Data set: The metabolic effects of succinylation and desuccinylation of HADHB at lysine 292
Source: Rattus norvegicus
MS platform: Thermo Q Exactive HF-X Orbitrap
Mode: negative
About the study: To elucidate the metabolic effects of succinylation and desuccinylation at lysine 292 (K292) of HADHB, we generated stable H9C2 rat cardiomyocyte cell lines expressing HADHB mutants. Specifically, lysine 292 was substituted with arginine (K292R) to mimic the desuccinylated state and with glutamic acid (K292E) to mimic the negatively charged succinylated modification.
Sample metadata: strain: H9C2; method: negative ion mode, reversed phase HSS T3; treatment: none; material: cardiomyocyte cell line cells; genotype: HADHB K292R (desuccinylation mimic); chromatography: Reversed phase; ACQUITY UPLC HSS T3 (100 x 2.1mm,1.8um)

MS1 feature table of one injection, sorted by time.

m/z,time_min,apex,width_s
771.511,6.99,2.5e6,6
734.513,6.99,2.3e6,4
407.256,6.99,2.2e6,7
672.500,6.99,2.1e6,7
477.217,6.99,2.1e6,4
536.259,6.99,2.1e6,6
96.959,6.99,2.0e6,10
526.294,6.99,2.0e6,4
133.013,6.99,1.9e6,16
444.314,6.99,1.9e6,4
740.520,6.99,1.9e6,4
716.524,6.99,1.9e6,4
509.290,6.99,1.9e6,5
817.502,6.99,1.9e6,7
409.272,6.99,1.8e6,5
738.515,6.99,1.8e6,5
792.557,6.99,1.8e6,7
760.529,6.99,1.8e6,4
112.998,6.99,1.7e6,6
743.484,6.99,1.7e6,4
742.539,6.99,1.7e6,4
355.284,6.99,1.6e6,7
857.519,6.99,1.5e6,4
102.019,6.99,1.5e6,14
447.158,6.99,1.5e6,4
351.184,6.99,1.5e6,14
765.530,6.99,1.5e6,4
341.270,6.99,1.4e6,10
80.279,6.99,1.4e6,4
377.201,6.99,1.3e6,3
418.298,6.99,1.3e6,6
537.266,6.99,1.3e6,4
544.265,6.99,1.3e6,12
435.289,6.99,1.3e6,4
339.254,6.99,1.2e6,5
179.034,6.99,1.2e6,16
83.170,6.99,1.2e6,4
455.239,6.99,1.2e6,7
333.118,6.99,1.2e6,5
136.963,6.99,1.1e6,13
421.271,6.99,1.1e6,8
263.131,6.99,1.1e6,7
446.331,6.99,1.1e6,7
353.269,6.99,1.1e6,4
617.083,6.99,1.0e6,14
79.956,6.99,1.0e6,7
237.091,6.99,1.0e6,10
135.004,6.99,9.6e5,7
174.023,6.99,9.6e5,11
307.158,6.99,9.5e5,6
82.946,6.99,9.4e5,4
357.301,6.99,9.2e5,7
377.174,6.99,9.2e5,7
432.309,6.99,9.1e5,4
618.079,6.99,8.6e5,7
109.070,6.99,8.6e5,4
109.083,6.99,8.2e5,4
109.087,6.99,8.1e5,4
843.513,6.99,8.1e5,10
122.975,6.99,8.0e5,12
317.178,6.99,7.2e5,8
79.954,6.99,7.2e5,13
732.498,6.99,7.0e5,4
337.275,6.99,7.0e5,7
399.274,6.99,6.9e5,4
88.003,6.99,5.8e5,11
145.050,7.00,4.7e6,4
299.221,7.00,3.8e6,4
309.153,7.00,3.7e6,6
131.035,7.00,3.4e6,4
793.500,7.00,3.3e6,4
433.191,7.00,3.3e6,4
275.169,7.00,3.2e6,11
619.286,7.00,2.8e6,12
111.019,7.00,2.7e6,7
329.268,7.00,2.5e6,7
163.062,7.00,2.2e6,4
465.301,7.00,2.2e6,6
474.360,7.00,2.0e6,7
379.296,7.00,2.0e6,4
738.501,7.00,1.9e6,4
166.017,7.00,1.8e6,10
698.516,7.00,1.7e6,7
357.077,7.00,1.5e6,10
369.194,7.00,1.5e6,4
348.900,7.00,1.3e6,22
139.944,7.00,1.2e6,13
116.034,7.00,1.2e6,22
411.152,7.00,1.2e6,4
134.035,7.00,1.2e6,3
316.935,7.00,1.2e6,23
153.868,7.00,1.1e6,4
126.904,7.00,1.1e6,7
309.243,7.00,1.1e6,14
529.026,7.00,1.1e6,13
333.202,7.00,1.1e6,7
339.199,7.00,9.9e5,7
529.255,7.00,9.9e5,5
100.003,7.00,9.8e5,11
187.096,7.00,9.7e5,8
137.986,7.00,9.4e5,8
173.045,7.00,9.4e5,4
406.309,7.00,8.9e5,4
160.943,7.00,7.5e5,7
85.028,7.00,7.5e5,17
281.211,7.00,7.2e5,8
349.203,7.00,6.4e5,6
100.925,7.00,5.7e5,12
140.993,7.00,5.6e5,16
187.061,7.00,5.6e5,6
235.170,7.01,5.3e6,4
296.230,7.01,5.2e6,10
106.980,7.01,5.0e6,20
83.024,7.01,5.0e6,4
432.277,7.01,4.4e6,7
331.204,7.01,2.8e6,7
309.279,7.01,2.2e6,5
350.897,7.01,1.7e6,21
334.204,7.01,1.6e6,7
390.268,7.01,1.5e6,10
133.050,7.01,1.4e6,6
466.296,7.01,1.3e6,7
601.053,7.01,1.1e6,17
291.161,7.01,1.1e6,15
136.050,7.01,9.4e5,7
413.223,7.01,8.4e5,7
230.986,7.01,8.0e5,12
113.034,7.01,7.2e5,4
173.082,7.01,6.8e5,13
127.003,7.01,6.1e5,13
84.990,7.01,5.8e5,17
132.899,7.03,5.2e6,13
129.018,7.03,3.0e6,19
107.984,7.03,2.9e6,10
433.141,7.03,2.4e6,4
481.256,7.03,1.6e6,10
109.982,7.03,1.5e6,7
305.177,7.03,9.9e5,9
197.020,7.03,8.3e5,15
287.223,7.03,8.2e5,13
190.948,7.03,7.8e5,4
482.305,7.03,7.5e5,14
80.964,7.03,7.5e5,7
314.254,7.03,7.4e5,11
372.302,7.04,5.8e6,6
243.196,7.04,3.6e6,5
409.311,7.04,3.5e6,7
115.003,7.04,1.7e6,22
649.091,7.04,8.9e5,10
138.889,7.04,8.4e5,12
136.862,7.04,8.1e5,13
352.894,7.04,8.0e5,16
95.024,7.04,5.4e5,6
225.062,7.05,4.2e6,4
137.891,7.05,3.5e6,13
423.073,7.05,3.2e6,4
527.027,7.05,3.0e6,10
425.070,7.05,1.9e6,4
285.116,7.05,1.4e6,16
150.008,7.05,1.4e6,3
387.096,7.05,1.3e6,3
314.938,7.05,1.1e6,23
365.162,7.05,8.7e5,9
251.111,7.05,7.6e5,10
435.002,7.05,7.1e5,10
301.111,7.05,7.0e5,16
221.141,7.05,5.6e5,3
139.003,7.05,5.1e5,4
433.074,7.06,9.0e5,10
437.264,7.06,8.4e5,7
602.051,7.06,7.2e5,10
103.002,7.07,2.0e6,19
691.103,7.07,9.9e5,5
143.070,7.07,6.2e5,10
125.023,7.07,5.6e5,7
213.186,7.09,5.4e6,9
257.211,7.09,2.2e6,5
160.936,7.09,2.0e6,17
311.258,7.09,1.1e6,7
311.202,7.09,1.1e6,3
99.008,7.09,8.8e5,28
194.988,7.09,8.0e5,13
127.017,7.09,7.7e5,29
822.443,7.09,5.7e5,10
135.970,7.10,2.3e6,20
363.221,7.10,1.6e6,14
431.031,7.10,1.4e6,7
505.051,7.10,1.2e6,7
559.035,7.10,1.0e6,5
561.034,7.10,8.0e5,5
384.275,7.10,7.6e5,4
114.948,7.10,7.0e5,15
528.270,7.10,6.3e5,18
510.019,7.10,6.2e5,29
336.131,7.10,5.3e5,7
124.954,7.10,4.6e5,12
263.165,7.11,4.6e6,5
361.186,7.11,4.5e6,3
156.943,7.11,4.2e6,16
337.143,7.11,3.3e6,4
